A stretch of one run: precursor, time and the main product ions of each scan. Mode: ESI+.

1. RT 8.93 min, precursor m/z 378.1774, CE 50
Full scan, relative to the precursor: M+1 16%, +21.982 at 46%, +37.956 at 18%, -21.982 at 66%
strong (>30%): 247.1090 344.7960 69.1997 138.9169 115.2061 119.7512 115.2991

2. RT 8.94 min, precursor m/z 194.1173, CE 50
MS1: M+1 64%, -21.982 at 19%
strong (>30%): 135.0440 194.1169
medium (5-30%): 58.0652 107.0493 191.0637

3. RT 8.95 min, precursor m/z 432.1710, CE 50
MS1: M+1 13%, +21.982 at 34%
strong (>30%): 169.5902 134.3134 50.7923 119.3127 140.4586 291.8685 65.4036

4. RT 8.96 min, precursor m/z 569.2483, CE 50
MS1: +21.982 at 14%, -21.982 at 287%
strong (>30%): 176.0400 83.9359 70.9324 197.1424

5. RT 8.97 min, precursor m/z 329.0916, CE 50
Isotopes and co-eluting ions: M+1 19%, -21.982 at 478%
strong (>30%): 176.0405 134.0191

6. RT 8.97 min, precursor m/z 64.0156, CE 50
strong (>30%): 43.4651 41.4882

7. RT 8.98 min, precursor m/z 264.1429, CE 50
strong (>30%): 132.0764 133.0802 90.0551 91.0583
medium (5-30%): 82.9397 58.9644 66.9466 57.0548

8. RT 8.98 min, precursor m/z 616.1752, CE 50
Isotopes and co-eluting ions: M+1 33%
strong (>30%): 616.1707 498.1499 497.1450 557.1646

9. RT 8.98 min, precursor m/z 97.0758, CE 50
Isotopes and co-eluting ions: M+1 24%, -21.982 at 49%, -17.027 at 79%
strong (>30%): 97.0759
medium (5-30%): 48.3019 51.7381 45.5812 64.5407 46.8543

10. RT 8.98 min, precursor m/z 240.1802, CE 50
strong (>30%): 114.8965 59.8124 61.1046 67.0317 69.8513 125.3315 51.3002

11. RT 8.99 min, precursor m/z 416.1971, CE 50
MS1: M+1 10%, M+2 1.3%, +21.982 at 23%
strong (>30%): 136.0480 154.0590
medium (5-30%): 108.7650 97.8816 59.1161 86.3520 63.3773

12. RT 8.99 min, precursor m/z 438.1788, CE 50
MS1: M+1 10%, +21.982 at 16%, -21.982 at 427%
strong (>30%): 176.0405
medium (5-30%): 134.0191 89.0601 424.2956 56.0877 271.8047 278.9685

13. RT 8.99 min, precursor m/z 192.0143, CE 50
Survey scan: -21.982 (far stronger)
strong (>30%): 62.1748 55.9917 139.9142 160.7534

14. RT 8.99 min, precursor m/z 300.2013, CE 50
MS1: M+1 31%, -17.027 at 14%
strong (>30%): 179.1606 89.0597 143.3910 65.2158 94.0786

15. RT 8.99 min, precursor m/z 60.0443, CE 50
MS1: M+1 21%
strong (>30%): 60.0443 43.0178
weak (<5%): 42.0338 54.6737 47.1312 43.5948 48.2056

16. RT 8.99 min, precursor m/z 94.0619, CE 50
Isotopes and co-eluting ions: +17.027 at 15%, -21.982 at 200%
strong (>30%): 47.0531
medium (5-30%): 94.0655 74.6806 65.6169 48.2811

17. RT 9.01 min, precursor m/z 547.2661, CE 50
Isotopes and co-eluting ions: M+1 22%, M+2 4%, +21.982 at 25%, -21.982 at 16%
strong (>30%): 136.0482 194.8507 150.2909 232.6414 65.5979 267.5201

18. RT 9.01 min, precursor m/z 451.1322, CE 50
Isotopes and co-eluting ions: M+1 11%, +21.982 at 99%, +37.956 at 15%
strong (>30%): 173.0004 258.0620 234.0538 186.0309 349.7126 116.8441 57.8933 62.8979

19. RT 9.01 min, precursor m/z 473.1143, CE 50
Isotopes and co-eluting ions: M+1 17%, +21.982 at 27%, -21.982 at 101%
strong (>30%): 371.8262 75.4100 114.8434 77.1209 59.2526 85.2529

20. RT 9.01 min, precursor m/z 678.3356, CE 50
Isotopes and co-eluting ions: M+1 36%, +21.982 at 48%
strong (>30%): 154.0591 136.0483 169.1596 163.0430

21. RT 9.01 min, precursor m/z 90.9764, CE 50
strong (>30%): 44.0494 45.0527 71.9297 70.7825 73.3221

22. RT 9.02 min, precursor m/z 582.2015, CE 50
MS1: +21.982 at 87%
strong (>30%): 172.9993 258.0631 374.9124 124.8732

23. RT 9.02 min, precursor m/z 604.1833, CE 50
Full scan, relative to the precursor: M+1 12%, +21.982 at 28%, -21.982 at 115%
strong (>30%): 256.0343 342.0459 298.0583 199.6261 94.7324 78.2394

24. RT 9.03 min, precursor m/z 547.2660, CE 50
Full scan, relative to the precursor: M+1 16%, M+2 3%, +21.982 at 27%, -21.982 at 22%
strong (>30%): 86.5552 75.6046 65.8269 281.6198 212.4001 63.5884 151.3096

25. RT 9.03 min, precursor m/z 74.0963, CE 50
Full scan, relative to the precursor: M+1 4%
strong (>30%): 74.0964
medium (5-30%): 46.0650

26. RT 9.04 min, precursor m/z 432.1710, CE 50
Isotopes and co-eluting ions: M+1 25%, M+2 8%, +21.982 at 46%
strong (>30%): 261.4510 276.6704 90.7347 348.6547 113.7027 63.8555 233.8860 77.7473 281.8067 64.2380

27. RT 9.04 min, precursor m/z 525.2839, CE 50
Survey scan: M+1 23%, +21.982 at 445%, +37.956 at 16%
strong (>30%): 450.5087 88.2144

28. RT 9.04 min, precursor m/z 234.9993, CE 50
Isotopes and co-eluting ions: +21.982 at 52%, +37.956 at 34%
strong (>30%): 114.0663 228.6220 60.6780 51.3814 65.0447 67.2448

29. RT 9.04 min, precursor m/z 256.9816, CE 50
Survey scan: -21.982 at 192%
strong (>30%): 73.4091 199.2783 116.8270 60.0496

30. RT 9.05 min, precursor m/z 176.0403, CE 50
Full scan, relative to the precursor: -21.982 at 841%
strong (>30%): 134.0182 86.9928
medium (5-30%): 176.0408 62.9818 126.0932

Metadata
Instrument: Thermo Orbitrap Exploris 240
Run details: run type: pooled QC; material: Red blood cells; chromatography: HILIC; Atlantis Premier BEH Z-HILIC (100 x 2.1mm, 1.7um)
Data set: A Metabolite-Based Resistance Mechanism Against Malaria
